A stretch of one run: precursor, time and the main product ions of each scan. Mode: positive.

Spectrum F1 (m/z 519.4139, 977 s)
M/Z;rel_int
263.2423;100
262.2266;75
500.7339;36
489.6533;20
502.6519;15
392.4517;14
510.2365;14
460.4463;11
333.9233;8
273.7235;8

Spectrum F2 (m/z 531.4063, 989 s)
M/Z;rel_int
345.1891;100
273.1532;40
513.3726;38
291.1620;29
111.0717;9
167.1186;4
185.2226;3
125.0692;3
123.0285;2
363.1895;2

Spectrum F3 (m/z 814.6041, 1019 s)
M/Z;rel_int
756.5891;100
755.5239;90
631.5035;14
754.4981;9
184.0942;2

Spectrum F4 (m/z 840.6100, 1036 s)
M/Z;rel_int
782.7434;100
781.6096;88
802.7280;61
603.6624;38
780.6949;36
627.5876;29
184.0104;24
803.6596;18
657.5694;11
822.6839;6

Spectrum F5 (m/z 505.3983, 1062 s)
M/Z;rel_int
496.8344;100
497.4580;39
505.3940;13
445.4202;9
447.3152;7
487.1858;6
488.4404;5
266.2769;4
446.3251;3
493.4963;3

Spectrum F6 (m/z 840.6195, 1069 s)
M/Z;rel_int
781.5321;100
782.5565;39
184.1042;16
657.5693;11
556.2101;11
720.6274;11
780.6295;9
823.8002;7
758.6703;6
804.7474;5

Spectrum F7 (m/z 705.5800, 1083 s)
M/Z;rel_int
184.0734;100
185.0770;26
186.0778;10

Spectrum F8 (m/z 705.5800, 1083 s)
M/Z;rel_int
184.0447;100
184.9838;22
686.5535;10
687.5449;5
186.0237;4

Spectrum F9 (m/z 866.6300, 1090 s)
M/Z;rel_int
808.6771;100
807.6434;11
848.8718;10
848.1782;2

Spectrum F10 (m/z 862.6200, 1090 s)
M/Z;rel_int
264.2684;100
520.5074;46
184.0734;41
282.2782;9
542.4775;7
502.5054;7
718.8621;6
653.4445;6
389.1655;5
359.7056;5

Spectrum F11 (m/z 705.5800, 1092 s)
M/Z;rel_int
184.0732;100
185.0769;26
186.0776;10
124.9997;3

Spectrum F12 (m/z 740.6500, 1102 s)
M/Z;rel_int
184.0669;100
185.0543;21
710.8232;18
722.7029;10
186.0859;7
721.7089;3
740.6575;3
599.5803;2

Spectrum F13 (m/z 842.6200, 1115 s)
M/Z;rel_int
804.6635;100
784.6662;89
783.5659;44
184.0241;36
805.6682;24
605.8270;4
782.4313;3
659.7061;3
824.6577;3

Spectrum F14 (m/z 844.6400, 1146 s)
M/Z;rel_int
785.5159;100
806.5621;34
184.0215;32
786.5572;19
784.5696;16
661.5614;14
807.6575;10
660.5114;5

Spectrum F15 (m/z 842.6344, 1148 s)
M/Z;rel_int
659.5007;100
184.0730;68
146.9818;48
637.5186;17
783.4947;13
513.2410;4
488.6612;3
234.8246;2
392.3598;2
498.4020;2

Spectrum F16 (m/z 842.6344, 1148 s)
M/Z;rel_int
783.5502;100
784.6223;43
659.6020;14
184.0761;2

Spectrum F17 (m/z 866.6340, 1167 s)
M/Z;rel_int
808.6791;100
807.5775;49
806.6956;37
528.4402;15
500.3403;11
610.3821;8
601.5383;6
582.3796;6
506.4933;5
478.3774;5

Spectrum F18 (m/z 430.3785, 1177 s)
M/Z;rel_int
430.3728;100
165.0600;38
205.1017;29
164.0739;26
387.3126;9
166.0512;3
401.4007;3
411.3761;3
163.1056;2
136.0578;2

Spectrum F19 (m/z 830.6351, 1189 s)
M/Z;rel_int
771.6232;100
772.6602;22
647.6893;13
770.8285;9
504.4164;6
794.6470;5
184.1491;5
790.7162;4
707.6260;3

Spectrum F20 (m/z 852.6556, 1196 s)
M/Z;rel_int
794.5684;100
793.4514;63
790.5336;7
834.7663;5
767.8111;5
669.6988;4
490.3669;4
816.7391;3
653.5541;3
465.8124;2

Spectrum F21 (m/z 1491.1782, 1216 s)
M/Z;rel_int
943.7086;100
760.6183;88
731.6100;60
774.6473;10
943.1005;8
745.6544;3
713.6355;3

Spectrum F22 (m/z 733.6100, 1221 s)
M/Z;rel_int
184.0733;100
185.0770;26
186.0777;11

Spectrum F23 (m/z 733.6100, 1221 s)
M/Z;rel_int
184.0320;100
185.0432;33
715.6275;18
186.0402;11
609.5985;2

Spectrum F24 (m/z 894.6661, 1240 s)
M/Z;rel_int
836.6691;100
835.4404;51
711.5057;34
490.4230;5
712.5040;5
809.6702;5
807.3979;3
806.2332;3
876.8040;2

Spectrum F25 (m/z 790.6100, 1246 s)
M/Z;rel_int
184.0733;100
185.0770;41
186.0777;38
187.0812;7
124.9997;3

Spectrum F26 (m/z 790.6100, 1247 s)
M/Z;rel_int
184.0024;100
185.0053;40
185.9996;32
186.9931;5

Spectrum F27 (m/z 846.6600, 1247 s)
M/Z;rel_int
184.0315;100
788.6340;15
808.6080;15
787.6358;4
562.5351;3
809.6892;2

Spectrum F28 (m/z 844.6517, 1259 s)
M/Z;rel_int
785.5974;100
786.6489;26
184.0217;23
661.6578;5
550.4005;2

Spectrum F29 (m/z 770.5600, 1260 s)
M/Z;rel_int
184.0733;100
146.9818;21
587.5001;11
565.5190;11
711.4929;4
124.9998;2
629.5389;2

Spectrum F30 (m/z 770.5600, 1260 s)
M/Z;rel_int
629.5737;100
628.6458;44
711.5063;25
184.0565;11
627.6483;10
587.5561;4

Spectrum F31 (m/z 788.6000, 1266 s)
M/Z;rel_int
184.0104;100
185.0042;18
504.2502;4
186.0082;2

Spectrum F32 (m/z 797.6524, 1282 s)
M/Z;rel_int
184.0129;100
779.6520;15
755.5024;11
738.5480;5
737.5650;4
184.9666;4
657.5381;2

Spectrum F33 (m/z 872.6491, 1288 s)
M/Z;rel_int
184.0388;100
813.6196;31
812.6498;29
689.6230;7
688.6547;4
811.7047;4
491.4657;3
562.5242;3
490.4169;2

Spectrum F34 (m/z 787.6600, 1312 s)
M/Z;rel_int
184.0858;100
185.0789;23
769.7145;15
186.1308;9
768.7623;4

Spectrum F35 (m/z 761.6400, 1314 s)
M/Z;rel_int
184.0827;100
185.0740;25
743.7918;13
742.7349;9
186.0833;8

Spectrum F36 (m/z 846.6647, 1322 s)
M/Z;rel_int
184.0732;100
787.5612;21
146.9819;16
663.5660;14
641.5876;9
509.4843;4
601.8297;4
437.9613;4
835.0634;4
318.2785;4

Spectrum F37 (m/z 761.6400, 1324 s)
M/Z;rel_int
184.0969;100
185.1064;24
743.7288;13
186.0866;9
742.7030;2

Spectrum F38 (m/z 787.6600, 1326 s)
M/Z;rel_int
184.1090;100
185.1081;26
769.8469;16
186.0799;8
768.8870;5

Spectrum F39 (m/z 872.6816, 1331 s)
M/Z;rel_int
814.7370;100
813.6338;38
184.0305;19
842.7917;13
842.1349;12
309.2957;7
833.7686;7
524.4464;6
812.7463;5
689.6260;4

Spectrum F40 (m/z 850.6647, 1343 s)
M/Z;rel_int
184.0201;100
791.5970;12
790.6317;10
667.5974;2

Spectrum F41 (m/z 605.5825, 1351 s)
M/Z;rel_int
588.5200;100
570.5717;95
299.2100;87
346.3192;78
569.7209;6
345.3358;4
300.2331;3

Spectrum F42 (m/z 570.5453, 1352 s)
M/Z;rel_int
272.2340;100
225.1415;55
299.1931;39
254.2436;28
328.2865;16
271.2498;11
135.0898;10
496.5262;10
149.0420;7
123.0774;6

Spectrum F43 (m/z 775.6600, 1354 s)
M/Z;rel_int
184.0968;100
185.0279;20
756.6958;13
757.7196;7
186.0290;4

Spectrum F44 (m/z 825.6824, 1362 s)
M/Z;rel_int
184.0813;100
766.6476;21
807.7363;20
765.6917;18
764.7527;3

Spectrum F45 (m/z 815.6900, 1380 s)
M/Z;rel_int
184.0835;100
185.0618;20
796.7670;14
797.7496;12
186.0694;5

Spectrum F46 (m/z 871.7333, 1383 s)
M/Z;rel_int
688.6177;100
812.5818;81
813.7440;49
633.3978;26
689.7692;16
825.7993;11
862.4079;10
268.1436;7
786.7627;7
269.0560;6

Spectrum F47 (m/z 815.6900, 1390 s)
M/Z;rel_int
184.0361;100
185.0651;26
797.7222;24
186.0329;10
796.8336;2

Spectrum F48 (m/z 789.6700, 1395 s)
M/Z;rel_int
184.0691;100
185.0623;18
770.6894;15
771.7206;7
186.0621;3

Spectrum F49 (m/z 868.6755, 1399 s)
M/Z;rel_int
184.0030;100
792.6700;92
810.5981;41
630.7281;15
648.6029;9
606.4376;4
502.3572;2
808.8069;2

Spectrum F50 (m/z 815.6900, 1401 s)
M/Z;rel_int
184.0639;100
185.0864;24
797.7806;24
186.0991;9
796.9235;3

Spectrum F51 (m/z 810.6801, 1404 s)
M/Z;rel_int
627.5884;100
626.5844;94
184.0733;55
751.5801;52
750.5767;39
146.9818;26
587.5942;2
605.6106;2

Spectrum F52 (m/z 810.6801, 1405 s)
M/Z;rel_int
750.6627;100
751.6235;65
792.6919;35
630.6839;9
626.6496;5
627.6434;4
669.6707;3
184.0746;3
648.6937;2

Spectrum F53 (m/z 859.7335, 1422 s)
M/Z;rel_int
184.0732;100
385.2737;25
386.2773;21
474.3699;8
475.3755;7
600.6078;5
376.3911;4
125.0006;3
185.0764;3
95.0855;3

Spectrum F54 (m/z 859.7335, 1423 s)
M/Z;rel_int
475.3914;100
474.3925;81
829.9055;49
841.6372;36
385.3055;21
386.3802;20
830.7727;12
184.1342;10
621.3666;9
574.5548;8

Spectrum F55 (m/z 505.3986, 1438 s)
M/Z;rel_int
496.8394;100
497.4999;43
487.4615;19
488.5610;6
469.4557;5
329.3420;4
447.0122;4
448.1547;2
385.0657;2
443.8206;2

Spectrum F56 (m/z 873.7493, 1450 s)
M/Z;rel_int
690.6514;100
855.5647;93
815.7169;70
635.4745;68
814.9478;55
837.7040;33
856.6696;29
691.6427;25
838.7277;22
184.0450;21

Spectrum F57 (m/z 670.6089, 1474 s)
M/Z;rel_int
652.6558;100

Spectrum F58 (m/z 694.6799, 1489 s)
M/Z;rel_int
636.5972;100
676.5928;82
618.7081;81
677.4421;34
570.5949;14
634.7227;11
659.5624;11
675.6101;10
608.9184;7
635.5812;7

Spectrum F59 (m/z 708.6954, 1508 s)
M/Z;rel_int
632.6478;100
650.6655;76
650.0183;7
651.8568;6
691.6951;4
690.5315;3
581.4643;3
341.3092;2

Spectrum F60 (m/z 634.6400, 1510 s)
M/Z;rel_int
265.2719;100
264.2687;75
266.2748;30
283.2826;23
282.2790;20
253.2721;12
252.2688;10
616.6335;8
284.2854;7
634.6405;5

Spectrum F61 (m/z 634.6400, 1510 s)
M/Z;rel_int
616.5897;100
615.6556;99
265.2078;78
264.2399;74
266.2097;20
603.5840;16
604.5945;15
283.2099;12
282.1959;12
369.3525;9

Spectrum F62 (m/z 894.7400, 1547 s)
M/Z;rel_int
876.8337;100
877.6419;80
598.5003;53
597.5641;34
596.5994;32
599.4577;25
595.6149;14
858.7097;8
859.7315;7
600.4809;6

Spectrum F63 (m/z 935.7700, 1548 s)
M/Z;rel_int
619.4706;100
657.4872;91
655.4678;77
597.4860;75
635.5023;52
633.4843;32
184.0746;12
109.1020;12
339.2304;12
100.9646;11

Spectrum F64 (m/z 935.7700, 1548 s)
M/Z;rel_int
935.7652;100
657.5158;40
619.5021;39
655.5967;25
658.5454;7
620.5703;6
875.8232;3
918.9033;3
605.4930;3
656.6660;3

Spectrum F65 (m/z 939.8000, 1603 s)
M/Z;rel_int
659.4951;100
657.4803;99
637.5141;79
320.1036;60
184.0761;57
508.1511;54
294.7900;54
862.4662;52
613.2774;51
477.2541;48

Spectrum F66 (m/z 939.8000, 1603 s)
M/Z;rel_int
657.5447;100
623.5726;97
659.6103;90
658.6343;22
624.7063;21
671.5255;20
660.6264;19
879.9410;13
922.0415;12
923.0325;12

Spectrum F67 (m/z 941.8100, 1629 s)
M/Z;rel_int
659.5319;100
625.5447;54
612.7214;37
611.4803;29
661.5856;27
671.5333;23
660.5115;19
626.4930;19
673.5407;18
924.9540;17

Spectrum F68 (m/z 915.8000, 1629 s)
M/Z;rel_int
659.4995;100
633.4846;99
611.5038;85
599.5024;58
236.2383;55
414.6719;53
303.2364;50
740.9471;47
90.9017;47
513.6722;46

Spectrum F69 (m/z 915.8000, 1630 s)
M/Z;rel_int
659.5811;100
599.6513;80
633.5711;65
611.5936;29
647.5816;19
585.5753;17
898.9230;15
660.5865;15
559.5623;14
635.6125;14

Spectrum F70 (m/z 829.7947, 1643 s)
M/Z;rel_int
570.7701;100
571.4724;33
523.6710;32
524.5704;11
812.8135;4

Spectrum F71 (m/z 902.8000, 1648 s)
M/Z;rel_int
602.8109;100
603.5078;51
602.0735;49
884.9001;43
604.3522;43
885.7087;23
605.3696;13
866.7910;6
867.8107;4
886.6432;2

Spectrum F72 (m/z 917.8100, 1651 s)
M/Z;rel_int
899.9004;100
635.6218;36
900.7343;33
599.5665;24
898.8674;23
601.3959;22
857.9084;18
636.6357;17
661.5833;15
602.3748;15

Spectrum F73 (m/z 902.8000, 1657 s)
M/Z;rel_int
885.8548;100
884.9106;84
602.6382;80
603.6251;62
604.6132;51
601.6484;50
600.6190;36
605.5960;33
606.6190;16
599.6365;14

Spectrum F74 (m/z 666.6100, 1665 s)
M/Z;rel_int
370.3371;100
371.3487;83
369.3085;45
649.5526;14

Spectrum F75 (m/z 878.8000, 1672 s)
M/Z;rel_int
578.6870;100
577.9891;55
604.6726;52
604.0591;48
579.3785;34
605.3401;25
860.8571;8
861.7600;4
580.2905;4
606.3221;3

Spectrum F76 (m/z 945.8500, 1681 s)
M/Z;rel_int
927.8405;100
663.7290;67
603.5900;66
641.6260;53
647.5710;51
661.6246;47
601.5822;41
648.7446;39
577.5489;38
928.9308;37

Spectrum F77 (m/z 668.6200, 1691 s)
M/Z;rel_int
370.3427;100
371.4294;73
369.3648;35
651.6201;12

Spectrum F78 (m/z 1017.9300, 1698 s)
M/Z;rel_int
369.3656;100
649.6679;56
647.6605;23
493.5087;8
565.5229;7
729.8031;4
243.1835;3
737.8298;2
661.6980;2

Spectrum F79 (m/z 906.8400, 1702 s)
M/Z;rel_int
606.6055;100
607.5851;98
605.6145;82
604.5854;58
889.8739;21
577.5513;18
603.5825;17
633.6277;16
578.5502;11
632.6190;11

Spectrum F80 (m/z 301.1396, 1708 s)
M/Z;rel_int
245.1354;100
189.1208;54
191.2262;50
283.1610;40
259.2476;26
203.2517;22
95.1095;21
205.2530;21
231.2269;20
284.3025;20

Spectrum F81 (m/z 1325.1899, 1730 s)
M/Z;rel_int
1295.1090;100
990.9623;87
674.8091;27
1004.7922;18
989.8772;17
887.7646;16
599.6426;15
1278.6743;13
1173.2783;12
1307.0408;12

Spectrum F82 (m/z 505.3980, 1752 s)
M/Z;rel_int
497.0965;100
447.2319;12
487.3383;11
463.2175;9
495.9644;6
437.2878;5
420.2423;5
499.5270;4
445.5132;4
488.4597;4

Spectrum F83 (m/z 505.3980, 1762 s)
M/Z;rel_int
496.8839;100
497.5110;14
447.2818;8
488.5933;8
487.8266;5
445.3572;5
463.2621;4
421.2585;3
486.8611;3
446.5372;2

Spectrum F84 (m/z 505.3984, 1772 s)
M/Z;rel_int
497.0077;100
447.2819;12
463.1930;11
487.5609;9
437.0876;9
488.3576;7
445.4411;6
423.2139;4
483.0211;4
486.4937;4

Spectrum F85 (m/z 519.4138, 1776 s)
M/Z;rel_int
501.4002;100
477.0927;83
519.4072;61
461.1791;28
502.2640;23
451.0801;22
433.9199;21
459.1281;20
281.1659;18
280.2339;17

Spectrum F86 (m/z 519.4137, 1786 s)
M/Z;rel_int
461.2133;100
477.2588;94
451.3161;60
501.5524;52
401.1188;32
511.1727;31
476.5764;31
478.1999;31
502.4533;27
280.3343;25

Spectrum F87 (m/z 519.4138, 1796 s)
M/Z;rel_int
460.9872;100
477.1941;58
501.5911;51
459.1539;38
437.2299;36
451.1792;35
393.3268;22
434.1943;16
462.1271;14
442.9569;13

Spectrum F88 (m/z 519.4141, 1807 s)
M/Z;rel_int
501.4810;100
461.2625;91
477.1630;72
393.0000;71
451.0436;71
437.2472;58
280.3102;31
281.2038;27
507.9920;25
459.2774;24

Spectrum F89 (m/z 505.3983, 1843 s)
M/Z;rel_int
496.7729;100
497.4280;41
447.1028;20
463.1167;17
488.2554;11
487.2968;8
423.2577;5
459.4273;4
493.3850;4
438.0090;4

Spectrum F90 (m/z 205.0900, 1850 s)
M/Z;rel_int
159.9976;100
187.0112;57
145.9823;55
162.1274;41
146.9120;40
152.9971;18

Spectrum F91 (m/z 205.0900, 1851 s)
M/Z;rel_int
149.0527;100
146.8769;35
177.1562;15
121.0988;4
189.0517;3
160.0636;2
104.1063;2

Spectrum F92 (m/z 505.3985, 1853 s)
M/Z;rel_int
496.8243;100
497.4477;19
447.0699;15
487.4476;9
437.0077;7
444.1819;6
445.3260;5
463.2198;5
488.4876;5
469.3528;5

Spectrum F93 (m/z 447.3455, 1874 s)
M/Z;rel_int
290.1348;100
141.0730;97
289.0909;72
142.1015;54
85.1098;38
308.1639;37
99.0939;29
307.1736;23
86.0955;11
149.0056;8

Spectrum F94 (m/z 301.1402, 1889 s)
M/Z;rel_int
245.0457;100
240.1902;42
283.0924;41
284.2394;20
257.0354;18
241.0958;17
265.0965;12
133.0180;12
233.0327;11
189.0294;11

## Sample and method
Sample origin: Homo sapiens
Instrument: LTQ Velos ETD
Study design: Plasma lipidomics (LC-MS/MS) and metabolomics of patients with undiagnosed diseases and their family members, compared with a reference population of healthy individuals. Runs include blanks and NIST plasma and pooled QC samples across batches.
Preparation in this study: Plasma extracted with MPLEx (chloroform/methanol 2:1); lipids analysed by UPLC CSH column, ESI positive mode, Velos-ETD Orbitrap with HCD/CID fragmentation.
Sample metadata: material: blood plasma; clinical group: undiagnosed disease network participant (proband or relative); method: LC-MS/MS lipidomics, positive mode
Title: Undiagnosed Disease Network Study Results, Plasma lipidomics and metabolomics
